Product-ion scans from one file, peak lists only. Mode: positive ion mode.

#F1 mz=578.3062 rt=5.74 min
  [53.039:0.043]
  [55.055:0.062]
  [67.054:0.073]
  [75.044:0.098]
  [79.054:0.175]
  [85.065:0.077]
  [91.054:0.510]
  [93.070:0.099]
  [95.049:0.054]
  [105.070:0.402]
  [107.086:0.090]
  [109.065:0.052]
  [115.054:0.095]
  [117.070:0.277]
  [119.086:0.345]
  [129.070:0.463]
  [130.077:0.060]
  [131.085:0.345]
  [138.056:0.073]
  [141.070:0.065]
  [142.078:0.078]
  [143.085:0.079]
  [144.093:0.526]
  [145.064:0.098]
  [154.078:0.061]
  [157.065:0.314]
  [159.080:0.099]
  [159.117:0.274]
  [169.101:0.066]
  [172.088:1.000]
  [173.097:0.045]
  [192.065:0.067]
  [202.022:0.049]
  [242.080:0.055]
  [366.296:0.043]
  [407.026:0.044]

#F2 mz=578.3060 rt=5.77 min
  [65.039:0.204]
  [85.065:0.221]
  [91.054:0.380]
  [105.070:0.298]
  [112.926:0.170]
  [119.086:0.250]
  [119.839:0.171]
  [129.070:0.773]
  [131.085:0.282]
  [144.093:0.344]
  [172.089:1.000]
  [294.356:0.172]
  [505.701:0.182]

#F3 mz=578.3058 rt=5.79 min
  [74.886:0.488]
  [143.112:0.567]
  [172.088:0.569]
  [220.053:1.000]
  [241.934:0.583]
  [534.968:0.526]

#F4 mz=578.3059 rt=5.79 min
  [64.923:0.118]
  [159.116:0.198]
  [187.111:0.219]
  [214.902:1.000]
  [284.894:0.116]
  [304.256:0.188]

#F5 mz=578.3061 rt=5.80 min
  [70.956:0.714]
  [159.116:0.648]
  [172.088:1.000]
  [195.769:0.616]
  [279.736:0.719]
  [293.803:0.710]
  [335.952:0.671]
  [359.996:0.810]
  [573.818:0.776]

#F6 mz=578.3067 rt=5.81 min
  [100.118:0.198]
  [122.862:0.244]
  [159.117:0.196]
  [214.891:1.000]
  [214.917:0.371]
  [304.251:0.304]
  [310.128:0.199]
  [406.979:0.194]
  [536.866:0.193]

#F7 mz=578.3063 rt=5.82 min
  [159.117:1.000]
  [220.053:0.814]
  [327.037:0.890]
  [544.107:0.736]

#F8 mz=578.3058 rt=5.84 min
  [102.952:0.183]
  [159.117:0.204]
  [214.913:1.000]
  [304.239:0.207]
  [304.274:0.215]
  [332.137:0.206]

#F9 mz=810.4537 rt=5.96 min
  [79.054:0.145]
  [81.070:0.104]
  [85.064:0.254]
  [91.054:0.138]
  [93.070:0.123]
  [95.085:0.388]
  [105.070:0.244]
  [107.085:0.559]
  [109.101:0.109]
  [111.080:0.145]
  [115.030:0.162]
  [119.085:0.289]
  [121.101:0.099]
  [123.117:0.438]
  [125.096:0.087]
  [133.101:0.146]
  [143.085:0.253]
  [145.101:0.104]
  [149.132:0.292]
  [151.111:0.279]
  [152.070:0.086]
  [157.101:0.087]
  [159.117:0.249]
  [161.132:0.119]
  [171.116:0.374]
  [173.132:0.311]
  [177.128:0.092]
  [178.086:1.000]
  [180.101:0.604]
  [185.132:0.151]
  [194.118:0.160]
  [204.102:0.150]
  [206.117:0.151]
  [222.112:0.126]
  [253.090:0.086]
  [266.101:0.158]

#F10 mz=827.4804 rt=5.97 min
  [69.034:0.284]
  [81.070:0.358]
  [84.081:1.000]
  [91.054:0.356]
  [93.070:0.575]
  [95.048:0.219]
  [105.070:0.547]
  [107.085:0.427]
  [119.086:0.475]
  [178.086:0.342]
  [220.066:0.312]
  [448.246:0.254]
  [751.078:0.257]

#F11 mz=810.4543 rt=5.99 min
  [84.081:0.584]
  [85.065:0.344]
  [107.085:0.479]
  [111.080:0.273]
  [115.030:0.159]
  [119.085:0.189]
  [121.101:0.204]
  [123.117:0.535]
  [135.081:0.165]
  [147.117:0.191]
  [149.132:0.295]
  [151.112:0.254]
  [161.132:0.249]
  [171.117:0.651]
  [173.133:0.254]
  [175.147:0.202]
  [178.086:0.776]
  [180.101:0.301]
  [185.132:0.184]
  [203.142:0.225]
  [204.102:0.165]
  [214.071:0.172]
  [215.179:0.259]
  [243.178:0.155]
  [266.101:1.000]
  [304.237:0.226]
  [304.275:0.281]

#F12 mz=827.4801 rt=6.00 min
  [84.081:0.449]
  [85.065:0.180]
  [119.086:0.191]
  [123.117:0.275]
  [151.112:0.357]
  [152.070:0.284]
  [171.117:0.232]
  [173.132:0.366]
  [175.868:0.214]
  [178.086:0.958]
  [234.112:0.266]
  [266.102:1.000]
  [280.122:0.213]

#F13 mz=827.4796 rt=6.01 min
  [81.070:0.219]
  [84.081:0.621]
  [85.065:0.191]
  [91.054:0.131]
  [93.070:0.137]
  [95.086:0.194]
  [107.085:0.519]
  [111.081:0.207]
  [119.085:0.141]
  [123.117:0.499]
  [128.070:0.181]
  [133.103:0.161]
  [143.086:0.163]
  [145.101:0.143]
  [149.133:0.143]
  [151.112:0.173]
  [152.070:0.254]
  [155.162:0.132]
  [159.116:0.157]
  [161.132:0.150]
  [171.116:0.301]
  [173.132:0.216]
  [178.086:1.000]
  [180.101:0.622]
  [192.102:0.154]
  [203.799:0.141]
  [204.102:0.145]
  [266.101:0.198]
  [304.272:0.138]

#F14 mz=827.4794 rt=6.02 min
  [85.065:0.230]
  [93.070:0.175]
  [95.086:0.212]
  [107.086:0.392]
  [109.101:0.135]
  [111.081:0.179]
  [119.086:0.149]
  [121.101:0.149]
  [123.116:0.307]
  [128.070:0.276]
  [133.101:0.176]
  [149.133:0.264]
  [151.112:0.243]
  [152.071:0.143]
  [159.117:0.141]
  [161.133:0.220]
  [166.086:0.233]
  [171.117:0.285]
  [173.132:0.370]
  [175.148:0.167]
  [177.127:0.247]
  [178.086:0.967]
  [180.102:0.445]
  [185.133:0.146]
  [191.143:0.140]
  [195.138:0.201]
  [203.143:0.152]
  [214.071:0.175]
  [215.179:0.170]
  [220.097:0.183]
  [222.112:0.199]
  [224.092:0.456]
  [234.113:0.181]
  [238.107:0.434]
  [266.102:1.000]
  [298.129:0.160]

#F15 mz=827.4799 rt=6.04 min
  [85.065:0.233]
  [95.086:0.252]
  [107.085:0.395]
  [109.101:0.152]
  [111.080:0.170]
  [119.085:0.162]
  [121.101:0.154]
  [123.117:0.442]
  [128.070:0.233]
  [133.101:0.177]
  [135.116:0.153]
  [149.132:0.315]
  [151.112:0.260]
  [152.070:0.153]
  [161.132:0.213]
  [166.086:0.185]
  [171.117:0.381]
  [173.133:0.337]
  [175.148:0.156]
  [177.127:0.237]
  [178.086:0.840]
  [180.102:0.471]
  [185.132:0.145]
  [203.143:0.176]
  [204.101:0.139]
  [206.117:0.144]
  [214.071:0.205]
  [215.179:0.175]
  [220.097:0.194]
  [222.112:0.167]
  [224.092:0.458]
  [234.112:0.183]
  [238.107:0.576]
  [252.122:0.200]
  [266.102:1.000]
  [280.117:0.142]

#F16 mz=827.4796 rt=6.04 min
  [79.054:0.221]
  [81.070:0.285]
  [84.081:0.208]
  [85.065:0.263]
  [91.054:0.172]
  [93.070:0.260]
  [95.085:0.314]
  [105.070:0.275]
  [107.085:0.594]
  [109.101:0.195]
  [111.080:0.208]
  [119.085:0.260]
  [121.101:0.239]
  [123.117:0.498]
  [128.071:0.434]
  [131.086:0.221]
  [133.101:0.243]
  [143.086:0.200]
  [145.101:0.223]
  [149.133:0.211]
  [150.091:0.201]
  [151.112:0.269]
  [152.071:0.184]
  [156.065:0.199]
  [159.116:0.184]
  [161.132:0.222]
  [166.086:0.334]
  [171.117:0.364]
  [173.132:0.257]
  [178.086:1.000]
  [180.102:0.538]
  [182.117:0.323]
  [220.096:0.171]
  [224.091:0.357]
  [238.107:0.357]
  [266.103:0.269]

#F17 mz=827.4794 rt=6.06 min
  [81.070:0.174]
  [83.049:0.215]
  [84.081:0.740]
  [85.065:0.248]
  [95.086:0.185]
  [107.085:0.406]
  [111.080:0.195]
  [119.086:0.171]
  [121.101:0.263]
  [123.117:0.441]
  [128.071:0.544]
  [130.086:0.484]
  [133.101:0.248]
  [145.101:0.261]
  [147.117:0.221]
  [149.132:0.240]
  [151.111:0.281]
  [159.117:0.200]
  [161.132:0.292]
  [171.116:0.478]
  [173.132:0.384]
  [175.148:0.167]
  [177.127:0.266]
  [178.086:0.574]
  [180.102:0.558]
  [185.132:0.296]
  [192.102:0.342]
  [203.142:0.243]
  [207.175:0.233]
  [215.180:0.218]
  [220.097:0.408]
  [222.113:0.169]
  [224.092:0.363]
  [234.112:0.347]
  [238.107:0.430]
  [266.102:1.000]

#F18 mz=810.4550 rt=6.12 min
  [64.956:0.269]
  [79.054:0.321]
  [81.069:0.316]
  [84.081:1.000]
  [105.070:0.276]
  [107.085:0.346]
  [120.993:0.271]
  [128.070:0.398]
  [128.844:0.267]
  [133.078:0.267]
  [137.057:0.278]
  [143.085:0.273]
  [171.117:0.516]
  [178.086:0.421]
  [304.247:0.388]

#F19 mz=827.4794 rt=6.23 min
  [119.085:0.974]
  [121.064:0.225]
  [121.100:0.235]
  [123.117:0.235]
  [128.061:0.336]
  [128.071:1.000]
  [129.070:0.545]
  [130.087:0.314]
  [131.086:0.555]
  [133.101:0.418]
  [135.079:0.228]
  [142.078:0.282]
  [143.086:0.985]
  [145.101:0.900]
  [151.112:0.240]
  [152.107:0.275]
  [155.087:0.238]
  [157.102:0.240]
  [159.117:0.240]
  [161.096:0.421]
  [161.132:0.241]
  [169.102:0.244]
  [171.117:0.513]
  [175.077:0.232]
  [227.139:0.213]
  [304.251:0.352]
  [391.824:0.258]
  [617.314:0.227]

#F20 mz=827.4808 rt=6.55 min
  [84.081:1.000]
  [111.081:0.124]
  [123.117:0.206]
  [128.070:0.217]
  [130.086:0.704]
  [145.101:0.110]
  [149.132:0.118]
  [153.983:0.117]
  [171.117:0.140]
  [192.101:0.241]
  [215.199:0.589]
  [220.096:0.247]
  [234.113:0.476]
  [266.100:0.125]
  [271.171:0.157]
  [281.157:0.122]
  [304.267:0.159]
  [374.384:0.110]
  [535.916:0.108]

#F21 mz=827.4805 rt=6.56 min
  [74.105:0.171]
  [84.081:1.000]
  [130.086:0.613]
  [171.117:0.213]
  [192.101:0.211]
  [220.076:0.241]
  [220.097:0.276]
  [234.111:0.215]
  [249.060:0.155]
  [271.167:0.242]
  [284.233:0.164]
  [303.133:0.208]
  [445.658:0.185]
  [456.122:0.158]
  [481.727:0.203]

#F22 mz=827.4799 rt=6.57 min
  [81.070:0.163]
  [82.948:0.157]
  [84.081:1.000]
  [107.085:0.260]
  [109.028:0.257]
  [111.080:0.207]
  [119.086:0.184]
  [123.117:0.305]
  [130.086:0.250]
  [208.097:0.200]
  [220.092:0.194]
  [406.903:0.165]

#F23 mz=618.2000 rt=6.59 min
  [69.024:0.089]
  [90.032:0.093]
  [109.936:0.088]
  [172.036:0.115]
  [186.052:0.495]
  [200.068:0.137]
  [201.875:0.090]
  [226.081:0.119]
  [228.100:1.000]
  [254.079:0.146]
  [259.273:0.092]
  [304.251:0.366]
  [478.222:0.097]
  [487.129:0.098]

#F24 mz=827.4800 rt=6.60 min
  [69.033:0.139]
  [81.070:0.176]
  [84.081:1.000]
  [92.958:0.112]
  [107.086:0.195]
  [109.028:0.465]
  [118.000:0.145]
  [119.086:0.148]
  [123.117:0.180]
  [128.071:0.166]
  [130.086:0.293]
  [140.158:0.124]
  [151.075:0.119]
  [171.116:0.209]
  [173.096:0.135]
  [192.102:0.151]
  [201.126:0.131]
  [208.095:0.127]
  [298.187:0.154]
  [462.552:0.149]

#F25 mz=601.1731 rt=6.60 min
  [58.973:0.680]
  [67.999:0.708]
  [100.092:0.745]
  [304.241:1.000]
  [439.128:0.806]
  [576.547:0.728]

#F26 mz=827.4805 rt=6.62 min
  [67.054:0.138]
  [84.081:1.000]
  [109.028:0.322]
  [111.091:0.137]
  [130.085:0.232]
  [147.077:0.147]
  [155.039:0.180]
  [235.849:0.157]
  [508.786:0.157]
